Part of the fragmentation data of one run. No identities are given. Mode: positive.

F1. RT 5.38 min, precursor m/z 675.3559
518.2480,9999
180.1026,5278
500.2387,5258
228.0862,4892
431.1832,3911
519.2522,3896
324.1093,3733
342.1195,3093
166.0859,2861
273.1597,2839
482.2263,2632
416.2172,2602
516.2275,2573
501.2399,2534
338.1201,2497
182.0796,2446
541.3006,2379
534.2421,2364

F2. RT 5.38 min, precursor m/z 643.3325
180.1024,9999
484.2420,7475
502.2488,5029
303.1707,4357
500.2372,4277
377.1679,4267
609.3270,3498
466.2284,3462
485.2487,3308
518.2479,3120
591.3099,3083
289.1530,2883
166.0860,2622
291.1669,2605
467.2354,2522
501.2409,2333
168.1003,2306
277.1520,2279

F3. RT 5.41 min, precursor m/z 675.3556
324.1079,9999
518.2510,9677
500.2371,6542
519.2521,5361
236.0920,4394
180.1017,4340
291.1663,3972
273.1596,3933
228.0858,3728
166.0838,3083
126.0931,2707
210.1117,2546
430.3337,2522
482.2271,2439
532.2675,2339
306.0986,2131
331.1655,2109
303.1668,2101

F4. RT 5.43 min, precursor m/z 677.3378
324.1070,9999
518.2463,9081
180.1019,6933
500.2380,5800
516.2319,4038
430.3327,3925
126.0914,3798
182.0799,3286
405.2000,2968
431.1811,2961
450.2349,2849
291.1683,2842
519.2528,2802
196.0962,2697
306.0945,2668
228.0870,2585
409.1581,2510
338.1226,2419

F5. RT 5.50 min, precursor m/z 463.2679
180.1013,9999
152.0580,6972
293.1130,5800
133.0739,4162
432.2102,3342
433.2043,3152
181.1036,3039
126.0928,2964
294.1132,2964
168.1014,2861
166.0848,2749
206.0845,2724
447.2385,2712
266.0997,2546
138.0906,2534
183.1160,2522
170.1163,2458
173.1323,2458

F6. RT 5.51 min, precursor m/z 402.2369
180.1017,9999
259.1200,8671
386.2054,6430
168.1009,5214
137.0693,4768
258.1117,4306
126.0931,3713
166.0863,3266
108.0814,3034
388.2207,3005
132.0820,2990
242.1177,2761
324.1483,2732
278.1431,2544
329.1981,2544
213.1270,2514
226.1195,2485
340.2000,2456

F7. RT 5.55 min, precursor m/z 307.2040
182.1187,9999
122.0982,6601
247.1802,1769
164.1073,1642
183.1209,925
123.1012,550
126.0920,442
136.1126,423

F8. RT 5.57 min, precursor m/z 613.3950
182.1190,9999
307.2027,9208
247.1808,3042
308.2047,1814
183.1213,1244
164.1072,856
122.0975,782
289.1906,634
248.1833,450

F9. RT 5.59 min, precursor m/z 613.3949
182.1182,9999
307.2020,7880
247.1806,2291
308.2044,1340
183.1208,1115
122.0970,689
164.1069,657
289.1903,521

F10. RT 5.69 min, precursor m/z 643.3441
210.1127,9999
335.1954,8002
319.1647,2250
303.1688,1776
336.1988,1338
211.1152,1277
180.1006,1103
433.1963,548
304.1738,459
305.1842,402

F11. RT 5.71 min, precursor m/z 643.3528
210.1126,9999
335.1954,8305
319.1649,2147
336.1985,1610
303.1695,1517
211.1151,1511
180.1016,597
320.1687,510
500.2369,414
305.1863,403

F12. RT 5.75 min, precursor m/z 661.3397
180.1019,9999
303.1689,7304
502.2521,4973
305.1828,4814
466.2321,3476
503.2548,2522
591.3126,2445
609.3243,2309
304.1713,2286
126.0912,2234
592.3224,1986
431.1802,1974
415.1859,1968
166.0858,1927
289.1519,1792
206.0833,1761
432.2122,1761
607.3093,1732

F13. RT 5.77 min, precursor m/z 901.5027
901.5059,9999
883.4921,2981
884.4963,1697
180.1013,1550
899.4825,1305
758.4061,1289
776.4281,983
303.1677,756
343.1651,752
593.3287,752
885.5008,723
595.3456,695
468.2480,622
759.4143,596
775.4127,586
484.2410,529
594.3303,525
469.2531,480

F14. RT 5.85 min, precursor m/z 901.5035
901.5041,9999
883.4927,3056
884.5004,2146
899.4888,1045
593.3276,1029
758.4155,882
594.3334,879
180.0999,862
759.4121,815
885.5018,669
484.2394,607
359.1575,591
595.3468,491
591.3131,489
469.2455,412
466.2265,403
592.3179,392
776.4120,390

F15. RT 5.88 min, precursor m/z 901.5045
901.5021,9999
883.4933,4909
884.4964,2441
758.4109,1104
899.4922,1040
180.1004,922
359.1595,911
591.3078,907
593.3279,802
595.3463,800
776.4193,791
759.4190,761
484.2423,701
885.4883,679
303.1678,560
343.1628,555
468.2496,538
466.2326,498

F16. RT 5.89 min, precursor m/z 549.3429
300.1835,9999
299.1757,4863
549.3434,3708
425.2657,2102
301.1865,2084
424.2583,1429
426.2696,791

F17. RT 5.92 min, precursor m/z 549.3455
300.1844,9999
299.1764,6684
549.3439,4204
425.2664,3235
301.1871,2976
424.2592,2110
426.2704,1113

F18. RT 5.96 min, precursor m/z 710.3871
710.3888,9999
180.1018,3874
431.1794,3071
585.3030,2849
708.4322,2143
418.1379,1800
586.3075,1573
293.1288,1406
432.1794,1344
708.3828,1185
460.2258,961
433.1885,895
583.3563,876
303.1668,807
595.3395,767
305.1832,748
587.3194,727
417.1534,655

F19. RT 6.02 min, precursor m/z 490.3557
430.3333,9999
273.2224,8027
412.3212,5668
383.2949,4802
490.3535,4641
431.3351,4587
161.1336,3152
255.2113,3059
472.3419,2187
274.2246,1676
413.3229,1528
384.2976,1200
121.0659,904
161.0961,824
165.0914,795
473.3440,715
178.1229,674
432.3371,629

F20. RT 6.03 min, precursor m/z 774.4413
774.4413,9999
357.1808,6952
649.3584,6098
650.3589,2470
482.2632,2219
180.1021,1555
358.1827,1442
470.2617,1044
430.3261,763
651.3661,732
490.3504,636
345.1801,607
468.1662,507
595.3465,376
471.2690,352
483.2666,344
772.3984,317
359.1878,303

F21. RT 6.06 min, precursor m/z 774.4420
774.4420,9999
649.3582,6620
357.1792,6103
180.1022,3950
650.3581,3188
468.1643,2495
490.3482,1642
482.2640,1297
595.3495,1163
358.1836,1019
345.1818,1006
469.1725,934
181.1050,742
470.2642,732
772.3401,660
430.3329,648
303.1701,627
491.3522,585

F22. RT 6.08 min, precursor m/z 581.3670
424.2585,9999
549.3398,7675
300.1810,5234
425.2598,3715
180.1015,3364
550.3466,3105
422.2437,2068
299.1746,2018
285.1589,1813
568.1349,1792
301.1848,1466
273.1575,1384
581.3626,1346
454.1766,1301
257.1639,1268
303.1672,1013
168.1025,943
301.1583,935

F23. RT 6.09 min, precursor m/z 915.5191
915.5229,9999
883.4932,6201
595.3434,3869
758.4123,3481
884.4973,3415
180.1012,2578
490.3525,2204
759.4169,2020
593.3305,1922
885.5002,1712
491.3559,1289
633.3273,1177
498.2624,1169
343.1637,1160
882.4806,937
683.3248,903
430.3364,861
469.2486,852

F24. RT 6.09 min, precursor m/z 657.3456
180.1017,9999
309.1806,8153
466.2289,4721
291.1708,4121
501.2250,2881
126.0916,2829
273.1600,2734
502.2520,2529
194.1163,2287
166.0875,2258
303.1680,2207
608.2982,2207
415.1906,2134
566.2751,2024
591.3109,1943
377.1722,1825
305.1861,1744
277.1551,1678

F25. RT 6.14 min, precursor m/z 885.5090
885.5113,9999
760.4264,2060
883.4930,1163
343.1650,1030
761.4288,824
468.2470,619
591.3179,517
180.1013,481
593.3308,447
469.2507,327
344.1642,316
635.3386,282
762.4354,274
466.2307,267
759.4139,252
305.1891,187
594.3343,178
592.3199,159

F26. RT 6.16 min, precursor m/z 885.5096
885.5112,9999
760.4265,1608
343.1651,1175
761.4283,852
468.2474,818
883.4928,754
593.3322,375
635.3427,329
469.2499,271
180.1006,232
344.1676,211
762.4359,211
591.3182,176
595.3510,163
594.3361,132
466.2297,129
592.3190,108
633.3344,105

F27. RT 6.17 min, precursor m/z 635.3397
180.1019,9999
347.1595,4406
331.1614,1482
470.2631,1127
305.1852,546
345.1820,460
168.0661,455
635.3394,450

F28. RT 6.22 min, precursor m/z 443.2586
343.1647,9999
180.0998,3691
126.0922,3532
344.1665,2607
152.0694,1345
150.0927,1315
325.1567,1203
181.1053,1020
168.1005,1016
381.2153,781
436.2273,740
164.0711,721
345.1784,687
315.1721,669
283.1403,650
380.7154,646
182.0987,586
179.0996,579

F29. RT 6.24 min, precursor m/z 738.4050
180.1021,9999
434.2258,3154
181.1057,1195
305.1856,1089
435.2299,771
309.1445,475

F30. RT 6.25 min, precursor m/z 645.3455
180.1021,9999
181.1050,1533
210.1121,1219
335.1969,1197
305.1853,1069
486.2574,699
303.1703,657
361.1719,496
527.3152,454

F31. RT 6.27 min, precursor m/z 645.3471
180.1019,9999
210.1116,1504
335.1937,1409
181.1048,1288
303.1703,1252
305.1840,890
486.2551,701
435.2130,640
166.0863,481
361.1754,423

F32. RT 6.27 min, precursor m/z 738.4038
180.1020,9999
434.2271,3557
181.1052,1163
305.1841,1154
435.2303,734
309.1459,591
595.3464,488

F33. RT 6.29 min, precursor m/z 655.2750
655.2739,9999
180.1010,1322
168.1014,445
400.2216,326
345.1482,310
589.3011,310
596.2605,301
291.1697,298
126.0890,295
323.1845,295
208.0941,287
304.1694,287
303.1676,284
301.1524,278
309.1796,275
622.0403,273
347.1543,269
625.3256,267

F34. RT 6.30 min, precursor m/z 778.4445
595.3480,9999
486.2701,9613
596.3492,3300
470.2605,3278
487.2736,2715
361.1854,2267
180.1012,1661
593.3317,1631
778.4484,1271
345.1767,931
488.2747,784
362.1901,684
343.1641,677
469.2501,672
471.2660,577
168.1037,560
594.3378,522
472.2598,517

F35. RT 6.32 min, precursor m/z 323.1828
323.1813,9999
196.1317,1539
136.1118,1444
180.1026,1378
196.0978,1130
108.0819,970
134.1011,919
166.0864,795
164.0746,788
206.0497,744
135.1185,722
153.0915,685
197.1409,663
252.1359,627
233.1637,613
120.0847,554
287.2012,540
121.1063,532

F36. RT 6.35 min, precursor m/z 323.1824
323.1812,9999
196.1347,1426
136.1091,1239
180.1040,1011
178.1261,783
166.0853,701
136.0772,690
121.1046,643
218.0536,619
151.0961,602
137.1161,590
208.1689,584
106.0667,543
207.1135,543
298.1228,526
232.1356,485
199.9982,421
253.1830,421

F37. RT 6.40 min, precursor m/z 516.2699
345.1427,9999
484.2404,5942
359.1589,5244
346.1495,2293
485.2458,2140
152.1073,1610
180.1017,1586
360.1655,1316
273.1215,1197
347.1587,986
188.0703,881
469.2191,859
229.0975,818
287.1366,773
301.1538,667
447.2935,665
271.1100,592
175.1140,554

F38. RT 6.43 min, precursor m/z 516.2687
345.1433,9999
484.2419,8734
359.1602,6747
346.1499,3601
485.2429,2430
360.1622,2191
152.1061,1932
180.1025,1484
347.1585,1217
424.2185,1074
273.1236,959
301.1544,774
285.1252,721
274.1235,662
470.2681,647
229.0983,632
391.1793,623
168.0999,561

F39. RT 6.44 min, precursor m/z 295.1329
121.0660,9999
107.0505,8857
147.0807,2441
149.0601,1531
173.0602,1384
103.0553,1144
122.0685,790
108.0532,731
171.0803,723
145.0652,691
187.0752,640

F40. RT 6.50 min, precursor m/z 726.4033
309.1442,9999
180.1019,5151
310.1470,1609
434.2278,1570
422.2277,902
181.1049,634
305.1848,593
435.2288,489
311.1410,478
297.1444,428

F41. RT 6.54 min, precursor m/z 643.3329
180.1011,9999
303.1697,5781
368.1884,2301
168.1005,1599
181.1044,1384
486.2598,1380
348.1584,1311
210.1116,1293
400.2231,1293
304.1689,1285
433.1950,1189
361.1756,1071
166.0885,1037
301.1517,989
415.1872,945
335.1944,934
126.0911,915
432.2123,897

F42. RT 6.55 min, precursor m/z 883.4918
883.4922,9999
466.2321,2254
593.3322,1990
760.4236,1944
468.2472,1897
758.4141,1858
343.1644,1570
881.4775,1526
759.4161,1246
591.3163,1066
180.1010,1033
594.3356,698
490.3526,679
595.3473,646
467.2332,592
469.2532,591
761.4318,471
456.2511,461

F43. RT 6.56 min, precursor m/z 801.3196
801.3145,9999
180.1018,8197
658.2266,6943
783.3160,6327
513.3027,4104
305.1856,3437
651.2513,3310
784.3118,2646
676.2372,2524
168.1010,2364
659.2275,2236
293.1844,2149
677.2432,2075
617.3285,1994
493.1433,1793
785.3106,1638
490.3494,1484
501.2977,1437

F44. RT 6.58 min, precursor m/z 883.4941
883.4933,9999
466.2314,2732
468.2464,1903
593.3291,1903
881.4719,1827
758.4119,1752
180.1014,1565
343.1644,1484
490.3521,1345
591.3185,1333
760.4246,1180
759.4121,834
595.3438,707
467.2312,705
430.3289,587
303.1728,572
491.3531,519
761.4266,487

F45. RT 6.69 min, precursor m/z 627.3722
210.1118,9999
192.1014,6240
335.1953,3571
211.1158,1394
180.1013,1165
193.1051,987
336.1985,889
150.0903,734
468.2466,520
593.3229,487
126.0925,432

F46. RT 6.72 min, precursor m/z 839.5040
839.5040,9999
715.4254,2240
180.1025,1444
716.4320,1315
595.3486,811
590.3398,771
589.3387,754
837.4758,608
656.4161,554
490.3446,512
714.4246,507
642.3951,499
717.4415,434
517.3190,428
643.4019,380
168.1036,377
534.2747,367
305.1837,355

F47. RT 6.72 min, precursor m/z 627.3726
210.1123,9999
192.1020,6327
335.1960,3376
211.1152,1501
193.1046,848
336.1973,777
150.0912,657

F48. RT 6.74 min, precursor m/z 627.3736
210.1125,9999
192.1022,6547
335.1955,3503
211.1152,1326
193.1048,750
150.0915,630
336.1989,619

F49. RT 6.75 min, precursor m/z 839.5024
839.5024,9999
180.1022,1910
716.4289,1599
715.4269,1304
589.3369,1284
642.3918,975
595.3490,844
547.3254,803
717.4354,687
590.3438,629
517.3145,617
534.2820,549
299.1710,525
168.1005,510
656.4122,481
206.0810,467
181.1048,455
468.2461,452

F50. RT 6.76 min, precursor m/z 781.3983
595.3477,9999
596.3501,4445
470.2641,4013
364.1372,2409
471.2650,1476
180.1016,1036
597.3568,1005
345.1799,827
781.4038,814
365.1419,768
656.3174,613
489.2231,542
593.3312,456

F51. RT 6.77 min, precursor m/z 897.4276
180.1010,9999
587.2828,8393
755.3225,5859
754.3293,5122
605.2411,5107
603.2309,3598
736.3138,3562
737.3231,3188
303.1675,3176
440.1682,3176
305.1868,2910
880.4368,2644
595.3474,2619
291.1662,2597
879.4138,2585
194.1154,2391
373.2693,2379
168.0999,2295

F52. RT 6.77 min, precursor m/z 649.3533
357.1784,9999
315.1688,9057
180.1020,8110
202.0833,5258
649.3492,3069
327.1699,2971
316.1666,2524
358.1801,2466
619.3452,2267
238.1062,2198
148.0773,1970
647.2728,1960
355.1646,1861
126.0913,1852
470.2559,1811
359.1516,1802
522.2162,1802
203.0884,1683

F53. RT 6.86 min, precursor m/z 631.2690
506.1792,9999
462.1983,6235
180.1005,5336
488.1725,5087
192.1011,4736
210.1115,4611
507.1807,3403
297.1211,2917
211.1141,2469
285.1590,2226
311.1381,1968
463.2031,1808
489.1706,1720
444.1887,1664
193.1036,1637
631.2653,1616
508.1931,1601
336.1980,1565

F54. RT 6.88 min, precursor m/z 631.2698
506.1796,9999
488.1668,4111
462.2007,3957
180.1024,3667
210.1132,3579
507.1813,3186
211.1145,2795
192.1007,2702
297.1241,2333
631.2629,2296
444.1931,2229
193.1050,1827
489.1702,1809
311.1394,1549
463.2025,1543
168.1013,1500
283.1080,1278
335.1924,1278

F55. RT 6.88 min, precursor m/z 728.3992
595.3460,9999
470.2638,4314
596.3494,3896
311.1385,3845
436.2215,2143
180.1022,1805
471.2669,1531
345.1800,1344
251.1178,953
437.2258,842
376.1999,777
312.1399,773
597.3527,756
344.1709,653
293.1836,581
347.2295,574
593.3291,547
418.2174,435

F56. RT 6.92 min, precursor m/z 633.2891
345.1439,9999
285.1584,4401
180.1020,4345
446.2079,3667
464.2161,3220
299.1377,2431
311.1403,2065
465.2178,1953
506.1753,1661
447.2059,1147
286.1621,765
312.1417,751
315.1682,732
507.1859,679
347.1577,671
420.2249,654
444.1901,630
633.2808,630

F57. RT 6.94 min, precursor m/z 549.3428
300.1804,9999
547.3569,8534
180.1008,8183
549.3457,6767
422.2425,6410
299.1731,5727
301.1883,3537
426.2744,3435
423.2469,3017
529.3453,2822
255.1488,2395
257.1667,2268
168.1015,1866
424.2574,1586
126.0874,1466
530.3067,1346
148.0803,1338
355.1078,1338

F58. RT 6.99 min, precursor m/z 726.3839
726.3839,9999
601.2950,6928
541.2785,5224
595.3447,5117
180.1030,4348
335.1804,4008
416.1929,3486
666.3688,2846
583.2908,2839
593.3348,2527
542.2795,2442
470.2636,2296
596.3455,2151
309.1263,2025
344.1739,2018
667.3654,1990
602.2988,1886
436.2204,1837

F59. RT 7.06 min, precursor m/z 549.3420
180.1021,9999
257.1642,4226
134.0969,1810
181.1053,1371
300.1820,1033
258.1673,723
299.1750,627
547.3543,547
424.2549,525

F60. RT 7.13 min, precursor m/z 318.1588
180.1018,9999
206.0482,5522
224.0590,2986
181.1049,2130
222.0466,1290
121.0909,1078
162.0605,1052
120.0796,944
138.0908,881
295.1398,721
126.0899,591
133.1002,565
178.0574,539
150.0901,513
188.0374,498
204.0376,477
152.0379,472
281.2260,472

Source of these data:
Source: Homo sapiens
MS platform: maXis
Study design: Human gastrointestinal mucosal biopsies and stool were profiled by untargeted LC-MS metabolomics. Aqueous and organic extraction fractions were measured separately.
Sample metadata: material: gastrointestinal mucosal biopsy or stool; method: aqueous extract, maXis
Dataset: Human dataset
Keywords: Human, Gastrointestinal tract
Repository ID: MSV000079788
